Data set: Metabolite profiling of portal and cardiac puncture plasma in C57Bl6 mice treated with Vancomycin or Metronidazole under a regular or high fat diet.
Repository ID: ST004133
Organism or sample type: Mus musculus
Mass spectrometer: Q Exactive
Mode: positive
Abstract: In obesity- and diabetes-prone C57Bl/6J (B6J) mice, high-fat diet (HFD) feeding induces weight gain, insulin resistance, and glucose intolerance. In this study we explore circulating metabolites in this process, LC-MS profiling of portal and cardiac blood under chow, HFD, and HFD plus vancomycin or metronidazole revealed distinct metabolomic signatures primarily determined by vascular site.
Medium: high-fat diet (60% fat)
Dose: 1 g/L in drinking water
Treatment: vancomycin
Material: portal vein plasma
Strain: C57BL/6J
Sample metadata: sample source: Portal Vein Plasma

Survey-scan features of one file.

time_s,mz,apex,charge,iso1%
327,543.719,3.7e5,3,78
327,226.109,3.9e5,1,11
327,709.145,3.2e5,-,-
327,342.137,3.0e5,-,-
327,222.096,9.4e5,-,-
327,182.984,6.2e5,-,-
327,141.958,2.3e5,-,-
328,181.052,9.2e5,1,7
328,155.053,5.5e5,-,-
328,312.128,4.0e5,1,12
328,708.142,7.7e5,-,-
328,451.154,2.3e5,1,22
328,402.267,3.1e5,-,-
329,204.086,1.1e6,-,-
329,133.071,2.8e5,-,-
329,112.050,2.7e5,-,-
329,428.301,2.4e5,2,46
329,80.024,1.8e6,-,-
329,588.410,4.8e5,2,67
329,774.536,1.4e6,1,49
329,524.371,4.4e5,3,76
329,620.417,2.0e5,-,-
329,226.081,1.6e6,-,-
329,151.096,7.5e5,1,8
329,697.483,6.4e5,2,78
329,508.356,2.5e5,2,59
329,86.282,2.0e5,-,-
329,772.520,2.0e5,1,45
330,762.535,2.0e5,1,39
330,81.017,3.1e6,-,-
331,80.024,1.4e6,-,-
331,140.106,2.4e5,-,-
331,327.199,2.8e5,-,-
331,577.740,1.9e5,-,-
331,668.463,6.5e5,2,68
331,83.168,2.1e5,-,-
332,790.531,1.3e6,1,46
332,578.075,2.0e5,3,53
332,344.225,2.0e6,1,16
333,724.521,3.0e6,1,47
333,74.096,2.6e6,-,-
333,83.060,9.1e5,-,-
333,505.359,3.8e5,-,-
333,428.246,2.6e5,-,-
333,792.546,1.7e6,1,47
333,446.293,4.2e5,1,28
333,387.355,1.9e5,1,31
333,205.067,1.5e6,1,7
333,80.024,1.4e6,-,-
333,360.336,1.0e6,1,23
333,186.075,3.5e5,-,-
334,766.530,2.5e6,1,47
334,244.077,1.5e6,-,-
334,782.598,1.2e6,1,52
334,136.061,6.4e5,-,-
334,505.024,4.8e5,1,21
334,558.727,3.3e5,-,-
334,559.890,2.0e5,2,41
334,385.086,2.3e6,1,19
334,267.153,5.6e5,-,-
334,388.391,4.4e5,1,30
334,749.018,2.7e5,1,34
334,505.693,2.2e5,-,-
335,639.443,5.1e5,2,74
335,562.376,2.8e5,-,-
335,84.945,1.9e5,-,-
335,780.581,1.0e6,1,46
335,754.567,3.0e6,1,49
335,750.536,2.7e6,1,49
335,485.677,2.9e5,3,80
335,728.553,9.9e5,1,39
335,719.496,4.8e5,2,79
335,479.335,2.4e5,2,63
335,539.716,2.0e5,-,-
336,740.517,2.5e6,1,46
336,558.394,2.6e5,-,-
336,74.096,2.3e6,-,-
336,726.537,7.4e5,1,47
336,332.307,2.9e5,1,24
336,474.203,2.4e5,1,31
336,342.370,2.1e5,-,-
336,738.500,1.9e5,1,43
337,539.047,4.3e5,3,79
337,592.415,1.8e5,-,-
337,700.521,1.0e6,1,40
337,559.389,3.6e5,-,-
338,276.068,3.7e5,-,-
338,307.163,2.4e5,1,23
338,742.532,2.1e6,1,44
338,758.598,6.0e5,1,54
338,745.493,4.0e5,1,49
338,173.091,4.2e5,-,-
338,185.127,1.1e6,-,-
338,366.289,5.3e5,1,25
339,520.034,4.3e5,-,-
339,592.750,2.4e5,-,-
339,691.478,2.1e5,2,43
339,573.068,3.1e5,-,-
339,581.329,2.9e5,1,42
339,348.323,2.1e5,1,26
339,730.568,2.2e6,1,47
339,610.421,4.0e5,2,72
339,760.613,2.8e5,1,47
339,504.335,2.7e5,1,30
339,530.369,2.3e5,2,83
340,732.583,1.1e6,1,40
340,519.699,5.4e5,1,26
340,450.314,2.4e5,-,-
340,716.516,2.7e6,1,45
340,163.132,6.0e5,-,-
340,770.529,2.6e5,2,74
340,714.501,2.0e5,1,45
340,80.024,1.1e6,-,-
340,226.142,3.0e5,-,-
340,520.368,2.0e5,-,-
340,571.425,1.9e5,2,61
341,690.475,5.3e5,2,78
341,270.314,4.2e5,1,20
341,677.241,2.8e5,1,37
341,702.537,4.4e5,1,42
341,704.553,3.8e5,-,-
341,573.403,2.3e5,3,70
342,496.204,2.4e5,-,-
342,665.484,3.0e5,1,40
342,500.686,3.8e5,-,-
342,619.442,2.0e5,1,50
342,340.355,1.5e6,1,24
342,661.455,4.4e5,2,86
342,254.158,3.4e5,-,-
342,496.216,2.6e5,-,-
343,74.096,3.0e6,-,-
343,81.017,2.4e6,-,-
343,500.352,4.7e5,-,-
343,581.402,2.7e5,-,-
344,130.158,1.2e6,-,-
344,742.011,2.9e5,-,-
344,554.390,2.2e5,-,-
344,421.293,2.1e5,2,56
344,468.438,4.1e5,1,39
344,374.339,3.5e5,-,-
344,262.178,3.3e5,1,21
344,361.271,2.7e5,-,-
345,501.347,2.3e5,1,20
345,130.158,1.5e6,-,-
345,157.060,3.9e5,-,-
345,335.092,2.1e5,-,-
345,792.543,2.0e5,-,-
345,553.722,3.8e5,3,102
346,534.375,4.4e5,-,-
346,130.158,1.9e6,-,-
346,587.744,2.4e5,-,-
346,368.422,2.7e6,1,26
346,440.407,8.1e5,-,-
346,712.488,4.1e5,2,71
347,81.017,2.2e6,-,-
347,258.107,4.3e5,-,-
347,312.324,3.6e5,-,-
347,632.435,3.3e5,-,-
347,441.410,2.5e5,1,13
348,495.212,2.5e6,-,-
348,130.158,2.4e6,-,-
348,346.308,1.5e6,1,25
348,516.191,8.7e5,1,27
348,615.175,3.2e5,1,44
348,481.005,2.0e5,3,98
348,534.709,3.7e5,3,68
348,80.024,9.6e5,-,-
348,173.091,7.7e5,1,9
348,112.050,4.5e5,1,4
348,632.936,2.4e5,-,-
348,588.078,2.3e5,-,-
348,593.438,1.9e5,2,61
349,228.267,9.4e5,-,-
349,166.071,1.2e6,-,-
349,342.370,7.8e5,1,23
349,122.096,3.4e5,-,-
349,130.158,2.9e6,-,-
349,340.391,5.2e5,1,27
349,515.362,3.6e5,3,56
349,763.521,2.5e5,-,-
350,490.319,4.1e5,1,25
350,568.731,3.4e5,-,-
350,472.327,2.6e5,2,45
350,552.382,2.5e5,2,46
350,388.251,1.8e6,1,17
350,515.027,4.6e5,1,16
350,683.467,3.7e5,2,75
351,379.235,2.7e5,1,29
351,173.077,2.1e5,-,-
351,166.071,2.4e6,1,6
351,139.049,1.1e6,1,7
351,188.053,2.5e5,-,-
352,258.277,5.4e5,1,19
352,603.289,1.9e5,1,28
352,130.158,3.2e6,-,-
352,214.084,2.4e5,-,-
352,472.272,6.5e5,1,22
352,568.396,3.2e5,-,-
352,244.077,6.7e5,-,-
353,300.287,2.8e5,1,21
353,764.023,2.0e5,-,-
353,312.360,5.2e5,1,21
353,242.283,2.9e5,1,18
353,200.236,1.2e6,1,14
353,318.277,2.8e5,1,26
353,602.754,2.1e5,-,-
353,328.318,2.0e5,-,-
353,169.075,3.8e5,1,11
353,654.447,2.9e5,1,34
353,277.087,2.6e5,1,13
353,186.221,2.6e5,-,-
354,212.117,1.6e6,1,15
354,430.386,1.1e6,1,28
354,734.502,2.9e5,-,-
354,203.052,2.7e5,-,-
354,87.055,2.3e5,-,-
354,302.303,2.1e5,1,25
354,549.050,4.2e5,-,-
354,495.680,3.7e5,3,76
355,603.415,2.2e5,-,-
355,245.184,9.0e5,-,-
355,348.323,5.9e5,-,-
355,226.142,3.6e5,1,14
355,214.084,2.2e5,-,-
355,602.419,2.1e5,-,-
355,735.003,2.1e5,2,53
355,523.361,2.1e5,2,48
356,570.116,1.6e6,1,28
356,428.370,4.1e5,1,29
356,549.384,3.8e5,1,8
356,246.093,2.5e5,-,-
356,323.194,2.3e5,-,-
356,443.306,2.1e5,2,51
356,654.949,2.0e5,-,-
356,284.329,5.0e5,1,28
357,230.246,1.1e6,1,15
357,216.031,1.1e6,1,11
357,80.024,7.5e5,-,-
357,331.037,4.7e5,1,11
357,224.111,1.9e5,-,-
357,459.200,5.5e5,1,28
357,529.703,5.0e5,1,15
358,231.169,1.8e6,1,12
358,402.355,9.7e5,1,22
358,583.072,2.7e5,-,-
358,474.253,1.9e5,-,-
358,278.246,4.9e5,-,-
358,705.481,2.5e5,1,44
358,172.205,2.2e5,1,17
359,124.086,3.9e5,-,-
359,530.037,3.7e5,3,62
359,583.406,2.3e5,-,-
359,314.303,2.3e5,1,23
359,574.394,1.8e5,2,50
359,339.204,5.3e5,1,22
360,705.982,1.9e5,1,21
360,617.093,2.2e5,-,-
360,218.047,1.2e6,1,10
360,330.244,2.1e5,1,19
360,509.157,7.2e5,1,20
361,282.047,2.0e5,-,-
361,414.285,1.9e5,2,70
361,625.427,1.9e5,1,31
361,630.165,2.4e5,-,-
362,231.115,6.0e5,1,16
362,563.724,3.6e5,-,-
362,353.220,1.6e6,1,29
362,81.017,1.4e6,-,-
362,467.809,7.6e5,1,16
362,434.154,6.8e5,1,28
362,182.189,2.4e5,-,-
362,465.811,8.0e5,-,-
362,186.221,4.4e5,1,8
362,510.356,3.8e5,-,-
362,463.813,2.8e5,-,-
362,145.169,2.4e5,-,-
362,757.015,2.0e5,2,50
363,773.154,4.8e5,1,40
363,195.148,4.4e5,-,-
363,564.059,3.1e5,-,-
363,96.769,2.6e5,-,-
363,202.215,5.7e5,1,13
363,135.101,2.4e5,-,-
363,100.075,2.3e5,-,-
363,409.063,7.8e5,1,20
363,425.037,4.3e5,-,-
363,139.020,2.4e5,-,-
364,510.690,3.8e5,-,-
364,597.747,3.1e5,-,-
364,391.281,1.9e5,-,-
364,302.212,3.0e6,1,17
364,676.459,2.1e5,-,-
364,245.073,7.6e5,1,9
364,167.153,1.9e5,-,-
364,420.175,4.7e5,1,19
364,545.374,2.2e5,2,55
364,285.186,2.0e5,-,-
365,319.220,3.3e5,-,-
365,598.082,2.5e5,3,67
365,534.345,3.8e5,1,27
365,171.185,3.6e5,-,-
365,182.984,9.8e5,-,-
365,250.078,7.4e5,-,-
365,183.091,3.2e5,-,-
365,141.958,3.1e5,-,-
365,756.514,2.4e5,-,-
365,144.981,2.3e6,1,6
365,202.052,4.7e5,1,11
365,544.379,3.8e5,3,78
365,139.122,3.2e5,-,-
365,143.154,2.4e5,-,-
365,465.319,2.3e5,1,20
366,81.017,1.4e6,1,3
366,578.400,2.5e5,1,48
366,491.008,2.5e5,3,62
366,362.118,2.0e5,1,18
366,300.197,2.5e6,1,15
366,432.277,1.7e6,1,19
366,101.070,4.4e5,-,-
366,437.233,2.0e5,1,23
367,430.227,8.4e5,1,19
367,112.050,3.1e6,1,4
367,228.096,8.6e5,-,-
367,118.086,1.3e6,1,6
367,274.089,8.8e5,1,15
367,628.324,3.8e5,1,30
367,578.734,2.2e5,-,-
367,477.167,1.9e5,1,23
368,455.185,2.1e6,1,20
368,300.287,3.1e5,1,27
368,173.106,1.2e6,1,12
368,223.106,2.7e6,1,11
368,206.080,2.6e5,1,13
368,136.075,1.9e5,-,-
368,245.088,2.6e5,-,-
369,525.365,2.4e5,-,-
369,276.197,3.6e5,1,19
369,173.077,3.1e5,-,-
369,289.039,2.5e5,-,-
369,292.225,1.9e5,1,22
369,516.298,1.1e6,1,25
369,102.127,7.8e5,1,9
369,124.086,4.3e5,1,8
369,124.075,4.2e5,1,11
369,612.421,2.0e5,-,-
370,559.387,2.0e5,3,63
370,264.078,5.3e5,-,-
370,132.047,1.9e5,-,-
371,274.181,1.6e6,-,-
371,144.174,1.9e5,-,-
371,360.147,1.9e5,-,-
371,86.060,8.4e5,-,-
371,612.756,3.1e5,-,-
371,100.111,2.6e5,-,-
371,365.103,1.3e6,1,17
371,253.116,6.8e5,-,-
371,559.052,3.1e5,-,-
371,505.684,2.7e5,-,-
371,353.098,2.2e5,-,-
371,255.078,2.4e6,1,10
371,232.062,1.5e6,1,10
371,474.202,7.1e5,1,26
371,78.045,3.1e5,-,-
372,343.121,1.1e6,-,-
372,77.037,6.8e5,-,-
372,238.051,4.3e5,-,-
372,398.161,3.6e5,-,-
372,369.381,8.7e5,-,-
372,354.135,6.9e5,-,-
372,546.162,8.4e5,-,-
373,148.003,3.0e6,-,-
373,123.059,6.4e5,-,-
373,105.064,1.4e6,-,-
374,77.037,1.7e6,-,-
374,78.045,1.3e6,-,-
374,417.128,2.7e6,-,-
374,144.080,1.6e6,-,-
374,159.930,1.5e6,-,-
374,159.929,1.7e6,-,-
374,408.212,7.6e5,-,-
374,123.060,7.3e5,-,-
375,118.064,2.0e6,-,-
375,126.065,6.4e5,-,-
375,639.718,1.4e6,-,-
375,91.053,5.8e5,-,-
376,454.075,2.6e6,-,-
376,354.135,7.9e5,-,-
376,248.166,1.0e6,-,-
377,143.048,8.4e5,-,-
377,626.075,2.9e6,-,-
377,108.011,2.9e6,-,-
377,127.021,2.0e6,-,-
377,628.072,6.5e5,-,-
377,83.060,5.5e5,-,-
377,309.178,5.2e5,-,-
377,466.326,5.0e5,-,-
377,391.281,3.2e5,-,-
377,127.018,1.3e6,-,-
377,523.045,1.1e6,-,-
377,252.033,4.2e5,-,-
